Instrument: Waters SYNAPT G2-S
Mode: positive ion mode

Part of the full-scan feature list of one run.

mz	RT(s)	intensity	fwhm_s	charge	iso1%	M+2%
133.077	774	3.9e2	90	-	-	-
107.061	774	3.9e2	65	-	-	-
590.392	779	1.8e3	15	3	55	-
110.072	779	1.0e3	125	-	-	-
233.078	779	9.0e2	29	-	-	-
605.065	779	8.2e2	17	3	135	-
619.741	779	7.1e2	28	3	91	-
517.242	779	7.0e2	24	-	-	-
597.365	779	6.1e2	28	-	-	-
593.696	779	5.9e2	24	3	115	-
605.437	779	5.8e2	89	-	-	-
172.153	779	5.7e2	20	-	-	-
239.089	779	5.0e2	171	-	-	-
192.138	779	4.9e2	73	-	-	-
577.367	782	1.8e3	29	3	91	-
562.692	782	1.6e3	25	3	110	-
575.715	782	1.5e3	20	3	125	-
592.042	782	1.2e3	32	3	104	-
273.095	782	1.0e3	191	-	-	-
415.303	782	9.8e2	24	-	-	-
733.529	782	8.6e2	105	-	-	-
187.095	782	6.9e2	28	-	-	-
579.018	782	6.6e2	28	3	162	-
623.380	782	5.8e2	40	-	-	-
139.087	782	5.2e2	146	-	-	-
333.334	782	4.0e2	48	-	-	-
167.080	782	3.5e2	28	-	-	-
118.066	782	3.4e2	37	-	-	-
561.040	786	1.4e3	17	3	108	-
546.700	786	9.8e2	20	-	-	-
564.344	786	9.2e2	15	-	-	-
553.339	786	8.9e2	15	-	-	-
555.329	786	8.1e2	20	-	-	-
250.179	786	7.2e2	29	-	-	-
569.668	786	6.9e2	33	-	-	-
737.460	786	6.5e2	32	-	-	-
584.677	786	5.6e2	28	-	-	-
582.691	786	4.9e2	17	3	133	-
717.563	786	4.4e2	82	-	-	-
459.328	790	3.4e3	12	-	-	-
722.479	790	2.7e3	15	2	91	-
724.955	790	2.6e3	12	2	69	-
700.464	790	2.4e3	17	2	50	-
678.451	790	2.2e3	17	2	60	-
744.490	790	2.1e3	12	2	86	-
702.943	790	2.0e3	17	-	-	-
454.374	790	2.0e3	15	-	-	-
746.968	790	1.9e3	17	-	-	-
766.504	790	1.9e3	17	2	90	-
680.927	790	1.8e3	13	2	74	-
519.329	790	1.8e3	17	-	-	-
561.268	790	1.6e3	15	-	-	-
351.099	790	1.5e3	184	-	-	-
656.437	790	1.5e3	17	2	53	-
165.114	790	1.5e3	70	-	-	-
533.340	790	1.4e3	15	-	-	-
768.980	790	1.4e3	17	2	107	-
577.241	790	1.3e3	15	-	-	-
213.111	790	1.2e3	228	-	-	-
621.268	790	1.1e3	17	-	-	-
123.941	790	9.5e2	24	-	-	-
195.122	790	9.0e2	42	-	-	-
790.995	790	7.8e2	24	-	-	-
234.894	790	7.7e2	29	-	-	-
107.967	790	7.0e2	33	-	-	-
711.431	790	7.0e2	32	-	-	-
259.915	790	6.8e2	29	-	-	-
248.871	790	6.3e2	33	-	-	-
551.322	790	5.8e2	29	-	-	-
243.941	790	5.2e2	42	-	-	-
810.529	790	4.7e2	29	-	-	-
445.222	794	5.6e3	17	1	22	-
431.126	794	3.7e3	13	-	-	-
403.110	794	2.8e3	13	-	-	-
230.141	794	2.8e3	20	-	-	-
503.354	794	2.6e3	25	-	-	-
194.118	794	2.5e3	25	-	-	-
499.151	794	2.3e3	17	-	-	-
498.398	794	2.2e3	13	-	-	-
377.197	794	2.1e3	22	-	-	-
313.214	794	2.0e3	13	-	-	-
122.925	794	1.7e3	13	-	-	-
429.241	794	1.6e3	25	-	-	-
634.423	794	1.5e3	29	-	-	-
461.196	794	1.3e3	17	-	-	-
658.917	794	1.3e3	17	-	-	-
605.294	794	1.3e3	17	-	-	-
216.923	794	1.2e3	17	-	-	-
232.897	794	1.2e3	25	-	-	-
333.097	794	1.2e3	25	-	-	-
593.379	794	6.4e2	20	-	-	-
139.915	794	4.9e2	42	-	-	-
845.697	794	4.0e2	74	-	-	-
341.266	799	2.0e3	24	-	-	-
107.071	799	1.1e3	29	-	-	-
133.930	807	5.7e3	12	-	-	-
184.886	807	2.0e3	25	-	-	-
108.962	811	2.2e3	20	-	-	-
109.970	811	1.6e3	20	-	-	-
158.003	811	3.6e2	55	-	-	-
230.890	814	1.1e3	40	-	-	-
104.009	814	2.9e2	31	-	-	-
111.969	819	9.5e2	35	-	-	-
149.953	819	5.3e2	28	-	-	-
193.930	822	4.6e2	28	-	-	-
115.980	822	3.6e2	31	-	-	-
201.887	827	7.8e2	40	-	-	-
413.268	827	7.4e2	32	1	42	-
290.859	827	4.4e2	23	-	-	-
190.934	831	5.0e3	44	-	-	-
167.918	831	1.5e3	39	-	-	-
191.941	831	1.5e3	51	-	-	-
131.951	831	1.3e3	39	-	-	-
124.956	831	9.3e2	40	-	-	-
145.930	831	7.8e2	39	-	-	-
135.992	831	7.7e2	28	-	-	-
262.857	831	6.8e2	40	-	-	-
197.913	831	4.9e2	39	-	-	-
217.860	831	4.5e2	44	-	-	-
303.885	831	3.6e2	47	-	-	-
246.861	831	2.6e2	15	-	-	-
301.142	831	1.8e2	31	-	-	-
119.958	831	1.3e2	36	-	-	-
142.967	835	2.1e3	60	1	10	-
158.962	835	1.8e3	63	-	-	-
172.977	835	1.6e3	47	-	-	-
247.893	835	8.8e2	51	-	-	-
159.957	835	8.3e2	52	-	-	-
392.814	835	3.6e2	36	-	-	-
124.977	835	3.0e2	31	-	-	-
389.815	835	2.8e2	28	-	-	-
216.934	835	2.3e2	32	-	-	-
185.927	835	1.9e2	39	-	-	-
347.817	835	1.8e2	28	-	-	-
272.882	835	1.8e2	36	-	-	-
303.073	835	1.2e2	42	-	-	-
130.967	839	1.6e3	55	-	-	-
114.972	839	1.4e3	49	-	-	-
193.917	839	7.0e2	47	-	-	-
192.922	839	5.7e2	36	-	-	-
218.869	839	3.0e2	31	-	-	-
127.974	839	3.0e2	20	-	-	-
131.970	839	3.0e2	20	-	-	-
402.806	839	2.5e2	32	-	-	-
110.961	839	2.5e2	36	-	-	-
173.932	839	2.1e2	31	-	-	-
172.861	839	2.0e2	36	-	-	-
313.878	839	2.0e2	32	-	-	-
285.877	839	1.7e2	55	-	-	-
367.827	842	3.7e2	32	-	-	-
227.884	842	3.1e2	55	-	-	-
185.894	842	2.5e2	42	-	-	-
156.966	842	2.4e2	39	-	-	-
177.902	847	3.7e2	32	-	-	-
174.878	847	1.2e2	28	-	-	-
139.963	850	4.0e2	40	-	-	-
267.900	850	1.9e2	39	-	-	-
207.987	850	1.6e2	36	-	-	-
219.933	850	1.5e2	47	-	-	-
238.936	850	1.5e2	24	-	-	-
135.045	850	1.1e2	20	-	-	-
250.953	855	3.2e2	24	-	-	-
251.900	855	2.1e2	47	-	-	-
211.933	855	1.8e2	39	-	-	-
157.898	855	1.5e2	36	-	-	-
133.912	858	3.6e2	31	-	-	-
210.929	858	2.0e2	39	-	-	-
110.061	858	1.1e2	20	-	-	-
149.928	858	1.1e2	28	-	-	-
152.071	858	9.4e1	32	-	-	-
188.939	863	3.5e2	55	-	-	-
225.909	863	2.1e2	28	-	-	-
195.930	866	2.1e2	55	-	-	-
351.833	866	9.0e1	28	-	-	-
323.833	870	2.6e2	39	-	-	-
266.915	870	2.2e2	47	-	-	-
101.966	870	1.6e2	23	-	-	-
265.117	874	1.8e2	19	-	-	-
185.931	874	9.0e1	31	-	-	-
